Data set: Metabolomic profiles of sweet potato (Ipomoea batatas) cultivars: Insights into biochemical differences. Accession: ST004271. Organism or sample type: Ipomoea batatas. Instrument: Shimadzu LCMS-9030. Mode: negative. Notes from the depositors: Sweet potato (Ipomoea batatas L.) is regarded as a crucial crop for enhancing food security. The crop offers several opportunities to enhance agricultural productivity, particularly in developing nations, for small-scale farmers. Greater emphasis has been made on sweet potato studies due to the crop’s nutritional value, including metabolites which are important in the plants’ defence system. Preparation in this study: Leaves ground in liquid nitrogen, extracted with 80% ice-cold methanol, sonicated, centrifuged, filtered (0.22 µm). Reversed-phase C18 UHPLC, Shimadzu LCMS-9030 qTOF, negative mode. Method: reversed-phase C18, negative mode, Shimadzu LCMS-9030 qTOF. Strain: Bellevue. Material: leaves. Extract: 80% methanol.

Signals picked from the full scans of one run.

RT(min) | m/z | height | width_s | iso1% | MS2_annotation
6.88 | 700.387 | 5.5e3 | 6 | - |
6.88 | 577.146 | 4.0e4 | 5 | - |
6.89 | 529.303 | 6.6e3 | 7 | 31 | C27H45O10-
6.91 | 553.270 | 9.4e3 | 18 | - | C25H45O11S-
6.91 | 578.108 | 5.8e3 | 2 | - |
6.93 | 577.170 | 1.4e4 | 1 | - |
6.93 | 574.189 | 4.6e3 | 8 | - |
6.93 | 505.304 | 5.4e3 | 7 | 30 |
6.94 | 474.264 | 3.9e4 | 9 | 28 |
6.95 | 563.335 | 3.8e3 | 6 | - |
6.95 | 561.329 | 4.8e4 | 7 | - |
6.95 | 551.300 | 6.9e3 | 7 | 30 |
6.95 | 647.262 | 3.5e3 | 21 | - |
6.98 | 504.311 | 4.7e3 | 11 | - | C25H47NO7P-
6.99 | 577.131 | 1.4e4 | 1 | - |
6.99 | 577.064 | 3.9e3 | 2 | - |
7.01 | 593.275 | 7.0e4 | 8 | 31 |
7.01 | 505.258 | 9.7e3 | 8 | 29 |
7.02 | 577.122 | 7.6e3 | 2 | - |
7.02 | 577.153 | 1.1e4 | 2 | - |
7.03 | 725.399 | 7.5e3 | 6 | 42 |
7.06 | 443.221 | 2.3e4 | 13 | 24 | C22H36O7P-
7.07 | 431.221 | 2.5e4 | 14 | 26 |
7.08 | 565.335 | 9.2e3 | 9 | - |
7.08 | 505.305 | 5.5e3 | 6 | - |
7.10 | 564.332 | 2.9e4 | 9 | - | LPC 18:2, C26H50NO7P [M+HCOO]-
7.11 | 353.201 | 3.6e3 | 9 | - |
7.13 | 537.329 | 9.6e3 | 5 | 32 |
7.14 | 520.269 | 1.8e4 | 8 | - | C24H43NO9P-
7.16 | 521.273 | 5.3e3 | 8 | - |
7.17 | 563.345 | 7.7e3 | 5 | - |
7.23 | 580.289 | 5.1e4 | 12 | 37 |
7.24 | 579.286 | 1.7e5 | 12 | - | C27H47O11S-
7.25 | 595.290 | 1.4e5 | 9 | 30 |
7.26 | 663.278 | 8.5e3 | 9 | - |
7.29 | 579.153 | 4.1e3 | 2 | - |
7.29 | 311.169 | 1.8e4 | 13 | 21 | C17H27O3S-
7.29 | 115.920 | 4.5e3 | 15 | - |
7.30 | 277.218 | 1.2e4 | 6 | - |
7.30 | 421.228 | 7.3e3 | 5 | - |
